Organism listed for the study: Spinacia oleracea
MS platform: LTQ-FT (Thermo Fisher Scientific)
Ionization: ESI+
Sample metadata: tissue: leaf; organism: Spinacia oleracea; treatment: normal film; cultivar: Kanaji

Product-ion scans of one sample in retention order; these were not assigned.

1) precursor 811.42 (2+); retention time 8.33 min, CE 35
1222.48/73 1221.50/108 1166.42/47 1165.47/134 1164.53/182 1066.38/59 1065.36/82 994.40/52 793.14/63 788.12/157 737.43/145 736.56/999 727.61/61 722.67/180 680.89/87 680.07/634 666.53/147 665.81/107

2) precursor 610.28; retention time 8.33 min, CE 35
592.22/31 578.34/95 577.20/213 449.32/224 448.18/999 436.09/111 434.32/31 398.28/264 397.24/948 368.18/106 366.25/49 365.22/141 236.19/96 195.12/183 174.26/37

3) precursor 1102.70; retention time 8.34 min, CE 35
1084.44/495 1044.46/243 1043.81/56 989.45/68 893.38/64 892.27/129 746.30/72 666.42/999 665.37/773 648.28/252 647.24/132 608.29/73 607.33/55 504.22/67 487.19/76 486.31/158 485.44/188 339.19/72

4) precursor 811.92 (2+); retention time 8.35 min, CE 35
1222.50/130 1221.60/68 1166.47/104 1165.47/267 1164.50/109 1066.47/113 1065.46/60 793.99/83 788.64/247 737.50/418 736.78/999 728.49/72 723.58/79 722.90/185 681.01/263 680.21/705 666.99/99 666.24/238

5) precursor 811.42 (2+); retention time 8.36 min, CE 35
1222.56/85 1221.54/97 1166.50/56 1165.52/116 1164.50/168 1066.45/72 1065.43/112 793.29/95 788.33/103 787.73/66 737.56/164 736.60/999 728.05/65 722.61/186 680.50/455 679.74/285 666.99/55 666.16/175

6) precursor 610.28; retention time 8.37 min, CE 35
578.35/120 577.25/190 449.21/295 448.19/973 437.19/44 436.02/134 434.20/33 398.22/277 397.18/999 369.28/34 368.23/93 366.31/60 365.19/141 236.11/86 195.19/177 174.23/33

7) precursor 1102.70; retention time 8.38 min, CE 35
1084.61/263 1044.29/298 989.32/61 971.44/99 893.39/50 891.69/72 860.44/61 835.52/52 666.28/999 665.21/754 648.31/419 647.20/202 608.45/135 607.23/97 504.33/87 487.17/110 486.27/303 485.35/126

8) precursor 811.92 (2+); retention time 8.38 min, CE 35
1223.53/37 1222.50/94 1166.46/74 1165.48/172 1164.44/79 1066.53/76 793.50/88 789.08/65 788.26/107 737.93/89 736.93/999 728.12/57 723.44/76 722.75/110 681.04/169 680.22/523 666.97/72 666.23/190

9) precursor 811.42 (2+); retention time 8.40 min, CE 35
1222.51/110 1221.45/78 1165.47/162 1164.45/204 1066.44/48 1065.48/76 793.50/89 788.49/126 787.72/62 737.35/184 736.53/999 727.65/64 723.08/155 722.32/78 680.98/152 680.05/664 666.91/71 666.05/215

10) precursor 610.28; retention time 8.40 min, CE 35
578.23/86 577.19/207 449.27/227 448.11/999 436.04/129 398.32/249 397.20/932 368.27/97 366.36/35 365.25/160 236.10/94 224.09/34 195.13/154

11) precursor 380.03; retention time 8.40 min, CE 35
311.98/999 311.24/449 310.15/143

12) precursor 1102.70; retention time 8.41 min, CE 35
1084.60/305 1044.28/389 1043.20/62 989.13/55 893.41/66 892.56/94 746.32/61 666.23/999 665.23/833 648.33/294 647.27/266 608.18/114 607.28/104 536.32/71 487.15/52 486.29/195 485.28/86 339.13/102

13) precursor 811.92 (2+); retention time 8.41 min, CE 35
1223.51/66 1222.53/127 1166.46/82 1165.49/247 1164.46/104 1066.48/90 794.01/93 793.21/60 788.51/204 737.52/451 736.78/999 728.14/103 723.55/91 722.79/159 680.97/302 680.19/594 666.98/111 666.17/201

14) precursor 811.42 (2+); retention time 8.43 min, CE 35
1222.47/100 1221.50/99 1165.50/174 1164.47/168 1066.39/57 1065.43/79 794.03/69 793.09/59 788.49/129 787.76/75 737.38/143 736.61/999 727.99/64 723.01/124 722.37/72 680.85/125 680.04/662 666.08/235

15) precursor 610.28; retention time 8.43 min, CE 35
578.39/87 577.26/237 449.17/229 448.15/999 436.13/128 434.18/33 398.25/231 397.20/945 368.18/123 366.26/54 365.19/143 336.27/31 236.17/93 195.19/202 174.16/32

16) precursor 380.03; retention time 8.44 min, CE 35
311.97/999 311.01/280 310.02/80

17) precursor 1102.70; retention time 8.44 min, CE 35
1084.56/375 1044.41/289 1043.70/109 989.56/51 971.55/53 893.41/96 892.52/117 666.24/999 665.16/642 648.35/204 647.34/250 633.34/57 607.31/89 537.26/50 536.17/53 504.22/87 486.42/155 485.74/169

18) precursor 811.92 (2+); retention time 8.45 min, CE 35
1223.50/46 1222.56/109 1221.52/45 1166.47/64 1165.47/157 1164.50/71 1066.39/79 793.63/73 788.57/177 737.87/77 736.91/999 728.04/71 723.53/84 722.78/131 680.99/222 680.25/494 666.93/57 666.24/170

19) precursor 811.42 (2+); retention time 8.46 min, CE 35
1222.50/93 1221.54/101 1166.46/53 1165.43/151 1164.44/212 1066.45/79 1065.38/93 793.12/85 788.12/179 737.40/242 736.56/999 727.64/53 723.03/130 722.28/81 680.46/476 679.75/307 666.58/135 665.86/129

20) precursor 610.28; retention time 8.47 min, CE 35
578.25/88 577.22/225 449.24/284 448.16/999 436.25/115 434.21/32 398.20/271 397.17/955 368.12/112 366.27/51 365.17/137 236.16/87 224.25/32 195.14/173 174.00/45

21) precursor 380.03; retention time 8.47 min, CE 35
311.96/999 310.97/297 309.98/80

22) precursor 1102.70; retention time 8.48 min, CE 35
1084.47/438 1044.37/403 893.39/59 892.40/99 891.19/51 666.28/999 665.31/745 648.25/357 647.25/64 638.33/65 608.27/135 607.25/101 599.33/62 504.39/61 487.21/53 486.26/211 485.29/155 339.06/78

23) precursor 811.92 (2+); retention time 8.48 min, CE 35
1223.44/74 1222.42/136 1166.49/104 1165.53/260 1164.55/104 1066.46/103 1065.56/68 793.64/91 788.89/85 788.26/125 737.49/484 736.80/999 728.49/69 722.98/230 681.00/292 680.26/650 667.01/98 666.20/217

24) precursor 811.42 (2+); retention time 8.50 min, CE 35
1222.50/147 1221.50/164 1166.46/70 1165.47/191 1164.49/271 1066.45/103 1065.42/127 793.32/66 788.12/246 737.02/999 736.30/669 728.46/55 727.66/74 723.44/62 722.60/253 680.46/561 679.79/526 666.04/282

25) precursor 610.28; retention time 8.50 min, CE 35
578.30/106 577.21/262 449.19/267 448.19/999 437.26/33 436.10/136 404.22/31 398.22/245 397.22/994 368.19/104 366.26/53 365.14/154 336.18/35 236.13/86 224.17/33 195.19/160

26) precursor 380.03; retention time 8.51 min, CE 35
311.94/999 311.11/414 310.05/125

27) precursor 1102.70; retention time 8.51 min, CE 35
1084.52/444 1044.42/414 971.50/63 893.34/81 892.25/144 666.27/999 665.24/865 648.34/424 647.43/260 633.45/75 608.27/118 607.31/135 536.58/64 487.31/78 486.31/184 485.30/210 372.21/72 339.10/115

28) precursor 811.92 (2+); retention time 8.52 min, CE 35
1222.59/83 1166.41/67 1165.45/184 1164.47/66 1066.44/77 793.59/76 789.02/64 788.30/99 737.94/80 736.92/999 728.12/62 723.62/68 722.82/156 681.37/67 680.54/459 679.88/140 667.01/74 666.26/160

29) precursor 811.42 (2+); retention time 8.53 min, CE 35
1222.51/82 1221.49/99 1166.45/47 1165.43/112 1164.47/197 1066.42/64 1065.39/78 994.36/55 793.02/57 788.47/112 787.81/84 737.45/181 736.57/999 727.72/60 722.62/193 681.01/110 680.04/670 666.08/221

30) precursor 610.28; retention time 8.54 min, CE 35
578.31/91 577.24/233 449.22/218 448.19/999 436.12/126 434.21/31 398.23/248 397.22/999 368.20/119 366.25/51 365.22/149 236.13/95 224.24/33 195.13/183 174.15/34

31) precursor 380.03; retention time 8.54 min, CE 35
311.96/999 311.08/411 309.98/105

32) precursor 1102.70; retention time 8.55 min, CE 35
1084.46/477 1044.21/495 989.29/62 893.33/94 835.24/88 666.32/999 665.28/900 648.25/311 647.21/211 633.07/63 608.30/62 607.19/87 505.30/62 504.18/61 486.26/173 485.28/174 391.42/81 339.21/72

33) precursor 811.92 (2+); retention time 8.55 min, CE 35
1223.46/44 1222.49/97 1166.46/64 1165.50/168 1164.43/78 1066.42/65 793.63/74 788.93/75 788.27/96 737.92/91 736.92/999 728.25/57 723.57/56 722.79/110 681.39/52 680.38/648 666.99/77 666.20/155

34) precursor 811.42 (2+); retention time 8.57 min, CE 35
1222.53/89 1221.51/69 1166.52/52 1165.54/150 1164.48/181 1066.48/71 1065.41/80 793.53/85 788.24/164 737.46/206 736.62/999 727.63/59 723.44/60 722.68/189 680.84/161 680.07/634 666.49/194 665.73/69

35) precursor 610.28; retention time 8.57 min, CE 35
578.28/87 577.25/214 449.19/228 448.19/999 437.30/31 436.08/128 434.17/30 398.29/223 397.23/977 368.20/119 366.28/39 365.20/129 348.17/31 236.12/89 195.15/176 174.16/42

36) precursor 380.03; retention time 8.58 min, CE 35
312.00/999 311.22/391 310.18/110

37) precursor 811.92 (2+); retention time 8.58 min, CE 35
1222.59/134 1221.77/78 1166.53/92 1165.45/249 1164.48/106 1066.52/105 1065.49/70 793.58/107 789.05/120 788.29/166 737.50/469 736.79/999 728.51/66 723.01/257 680.99/308 680.25/701 666.56/251 665.91/70

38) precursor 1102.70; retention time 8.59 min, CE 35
1084.52/331 1044.40/196 989.44/47 971.28/44 892.05/69 875.40/64 860.21/47 666.35/999 665.24/606 648.23/175 647.24/148 633.31/58 632.35/58 608.22/80 607.19/89 486.30/176 485.33/89 339.33/101

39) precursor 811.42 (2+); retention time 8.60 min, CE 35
1222.47/118 1221.43/73 1166.62/63 1165.51/190 1164.49/202 1066.37/92 1065.43/53 994.42/53 793.55/66 788.05/158 737.40/271 736.57/999 727.70/59 723.05/155 722.31/57 681.03/145 680.12/595 666.09/218

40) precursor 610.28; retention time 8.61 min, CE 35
578.28/92 577.21/251 449.23/227 448.16/999 436.11/119 434.22/31 398.22/225 397.22/982 368.12/109 366.23/48 365.18/137 236.26/78 224.13/31 195.12/180 174.11/33

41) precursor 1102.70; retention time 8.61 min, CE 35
1084.40/485 1044.53/247 971.52/65 893.29/84 892.29/81 746.32/64 666.17/999 665.25/966 648.38/435 647.30/247 632.23/78 608.34/160 607.27/210 504.22/67 487.09/86 486.24/285 485.32/110 339.19/128

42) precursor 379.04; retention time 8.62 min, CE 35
310.95/999 309.99/593

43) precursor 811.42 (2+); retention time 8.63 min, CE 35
1222.54/117 1221.49/64 1165.49/189 1164.44/186 1066.45/71 1065.50/58 794.04/93 793.15/70 788.45/145 787.81/59 737.42/226 736.61/999 727.72/72 723.05/179 722.34/72 680.86/175 680.04/626 666.12/234

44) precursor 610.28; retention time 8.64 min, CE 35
578.23/90 577.20/245 449.28/232 448.19/999 436.20/109 398.17/219 397.18/998 368.20/99 366.29/54 365.21/151 236.18/92 224.25/31 195.11/183

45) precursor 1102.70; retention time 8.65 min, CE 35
1084.46/233 1044.18/258 971.67/57 970.37/46 893.33/59 892.26/108 860.34/62 746.35/60 666.22/999 665.23/868 648.22/292 647.26/156 608.28/119 607.21/72 514.24/59 486.26/137 485.17/114 339.33/109

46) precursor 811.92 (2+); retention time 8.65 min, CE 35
1222.55/128 1221.65/66 1166.46/101 1165.46/231 1164.54/127 1066.49/106 1065.42/67 794.03/106 788.49/242 737.49/417 736.76/999 728.54/61 723.64/84 722.85/172 681.03/284 680.25/782 666.68/247 665.97/79

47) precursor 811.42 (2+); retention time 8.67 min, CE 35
1222.38/93 1221.50/91 1166.47/43 1165.53/164 1164.48/177 1066.40/76 1065.44/81 994.35/62 793.56/77 788.10/150 737.44/177 736.59/999 727.66/47 723.53/37 722.56/190 681.00/136 680.09/610 666.05/216

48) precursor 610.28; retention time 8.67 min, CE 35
592.36/37 591.32/30 578.29/115 577.19/228 449.19/251 448.20/999 437.21/32 436.13/110 434.17/51 398.26/315 397.21/979 368.20/82 366.30/52 365.19/146 336.11/33 236.21/108 224.13/31 195.07/175

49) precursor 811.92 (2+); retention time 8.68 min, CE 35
1222.51/148 1221.56/70 1166.51/146 1165.47/286 1164.47/118 1066.45/91 794.00/121 793.29/82 788.59/274 737.46/594 736.74/999 728.49/77 723.54/103 722.79/186 680.86/279 680.19/741 666.97/150 666.17/222

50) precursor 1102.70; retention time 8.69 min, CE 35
1084.59/316 1044.32/325 971.30/66 893.35/96 892.40/48 835.36/57 746.29/54 666.25/999 665.24/584 648.34/251 647.29/216 608.16/99 607.09/54 536.25/50 505.16/51 486.28/186 485.15/70 339.12/60

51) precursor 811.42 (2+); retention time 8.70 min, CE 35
1222.54/86 1221.64/84 1165.44/175 1164.46/174 1066.41/65 1065.36/75 793.94/53 793.24/73 788.17/151 737.47/229 736.63/999 727.92/81 723.02/138 722.29/56 680.95/158 680.17/719 666.96/49 666.13/224

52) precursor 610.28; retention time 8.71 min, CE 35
578.30/87 577.22/212 449.21/204 448.21/999 436.08/134 398.20/229 397.22/991 368.15/127 366.24/42 365.25/134 236.13/102 224.16/32 195.11/203

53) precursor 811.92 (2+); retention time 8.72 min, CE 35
1223.49/51 1222.55/107 1166.49/96 1165.48/195 1164.45/89 1066.45/76 794.05/79 788.52/163 737.87/114 736.93/999 728.08/74 723.49/93 722.77/113 681.47/82 680.86/201 680.18/539 667.01/96 666.23/176

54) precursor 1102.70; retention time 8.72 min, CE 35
1084.64/413 1074.47/48 1044.35/420 971.37/69 893.48/75 892.39/94 666.38/999 665.27/781 648.35/261 647.34/170 633.17/70 608.31/90 607.24/56 515.25/63 487.23/84 486.31/195 485.25/105 357.27/77

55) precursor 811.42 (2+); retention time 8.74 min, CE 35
1222.58/127 1221.46/135 1165.47/194 1164.48/227 1066.48/89 1065.39/118 793.98/99 793.23/102 788.44/162 736.94/999 736.28/502 727.91/87 722.89/180 722.29/105 680.98/169 680.07/954 667.02/86 666.09/272

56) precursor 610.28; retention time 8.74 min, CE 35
592.25/34 578.29/92 577.26/250 449.25/225 448.20/984 436.06/149 398.25/256 397.25/999 368.15/106 366.24/58 365.23/132 236.20/93 195.12/174 192.23/30

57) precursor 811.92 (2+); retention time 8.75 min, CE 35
1223.43/62 1222.46/120 1166.46/110 1165.47/237 1164.39/106 1066.40/90 794.45/48 793.59/97 788.91/79 788.30/130 737.48/425 736.81/999 728.53/49 723.01/225 681.47/71 680.85/280 680.23/615 666.53/264

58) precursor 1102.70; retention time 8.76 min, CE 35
1084.47/400 1044.38/538 1043.57/119 971.53/79 893.46/179 746.17/80 666.31/999 665.28/833 648.34/274 647.34/147 608.34/115 607.36/123 536.41/85 486.27/258 485.34/191 392.28/59 372.27/61 339.02/80

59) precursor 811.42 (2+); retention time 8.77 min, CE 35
1222.50/79 1221.51/93 1166.50/42 1165.50/130 1164.50/175 1066.48/55 1065.49/65 793.54/78 788.07/130 737.38/136 736.54/999 728.41/39 727.58/55 722.57/179 681.00/113 680.06/650 666.95/51 666.10/212

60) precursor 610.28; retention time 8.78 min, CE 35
578.26/76 577.24/200 449.20/225 448.18/999 436.08/159 434.20/36 398.26/235 397.20/963 368.19/122 366.22/44 365.17/132 236.17/93 224.26/34 195.13/178

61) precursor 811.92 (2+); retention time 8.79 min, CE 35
1223.50/67 1222.57/134 1166.53/130 1165.52/283 1164.44/113 1066.40/108 1065.28/64 793.97/88 788.52/264 737.45/579 736.73/999 728.26/75 723.54/96 722.82/161 680.94/366 680.20/699 667.04/100 666.23/237

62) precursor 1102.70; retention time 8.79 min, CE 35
1084.53/235 1044.30/301 893.30/74 892.40/52 745.41/53 666.33/999 665.16/503 648.26/218 647.18/174 632.17/40 608.34/147 607.29/81 599.39/39 505.40/38 487.03/40 486.27/182 485.31/127 339.23/62

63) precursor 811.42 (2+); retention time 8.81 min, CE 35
1222.54/78 1221.47/112 1165.49/144 1164.49/185 1066.47/56 1065.40/100 994.48/48 793.65/60 792.81/39 788.95/43 788.09/183 737.44/177 736.58/999 723.47/42 722.61/174 680.53/411 679.82/405 666.11/251

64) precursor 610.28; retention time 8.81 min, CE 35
578.30/89 577.26/226 449.18/225 448.16/999 436.08/125 398.26/224 397.22/920 368.21/97 366.21/41 365.25/134 236.26/91 195.11/165

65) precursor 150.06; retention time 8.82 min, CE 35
133.06/999 104.11/344

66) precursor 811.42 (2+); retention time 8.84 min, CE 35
1222.52/87 1221.48/99 1166.57/51 1165.49/159 1164.46/202 1066.42/57 1065.41/86 994.39/47 793.15/80 788.75/54 788.03/147 737.41/153 736.58/999 722.61/185 680.96/105 680.03/678 666.52/153 665.85/111

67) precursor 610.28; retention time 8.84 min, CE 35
592.25/40 578.24/78 577.25/233 449.14/205 448.15/999 436.15/125 398.22/269 397.21/923 368.25/95 366.23/45 365.25/124 236.17/82 195.17/185

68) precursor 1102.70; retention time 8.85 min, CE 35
1084.43/266 1044.89/48 1044.25/202 893.37/51 892.34/73 875.25/54 745.32/64 666.37/999 665.19/613 648.34/149 647.29/123 608.33/114 607.35/65 505.31/53 487.28/58 486.28/297 485.26/120 339.03/63

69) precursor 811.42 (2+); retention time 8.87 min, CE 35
1222.50/87 1221.44/94 1166.45/49 1165.44/151 1164.42/184 1066.42/69 1065.43/71 793.56/63 788.08/159 737.46/171 736.59/999 727.69/60 723.01/127 722.35/79 680.98/104 680.02/650 666.53/144 665.77/116

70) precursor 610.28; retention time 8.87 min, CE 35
578.31/83 577.19/235 449.12/256 448.16/959 436.13/146 434.21/36 398.19/244 397.16/999 369.33/30 368.15/124 366.21/52 365.17/159 236.13/95 195.09/176

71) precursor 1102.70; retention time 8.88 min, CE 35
1084.53/369 1044.34/375 989.58/49 893.25/98 892.30/93 666.18/999 665.21/779 648.08/254 647.24/211 632.96/56 608.32/124 607.29/124 504.50/77 487.32/76 486.25/144 485.49/155 391.29/45 339.06/104

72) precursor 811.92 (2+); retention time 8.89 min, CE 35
1223.43/89 1222.46/123 1166.53/133 1165.52/281 1164.43/127 1066.44/95 794.40/73 793.48/122 789.01/102 788.34/204 737.44/671 736.74/999 728.53/94 723.02/275 681.00/408 680.18/745 667.09/97 666.26/240

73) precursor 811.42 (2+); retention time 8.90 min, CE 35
1222.49/101 1221.55/135 1166.56/81 1165.56/179 1164.48/230 1066.43/76 1065.39/94 793.95/91 793.16/78 788.16/186 737.00/999 736.25/503 727.76/70 722.66/250 681.42/55 680.47/648 679.75/334 666.11/325

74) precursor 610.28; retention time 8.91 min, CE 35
578.30/86 577.17/236 449.15/213 448.16/999 436.21/112 398.23/212 397.20/979 368.19/104 366.36/53 365.23/146 236.16/102 195.15/180 174.14/34
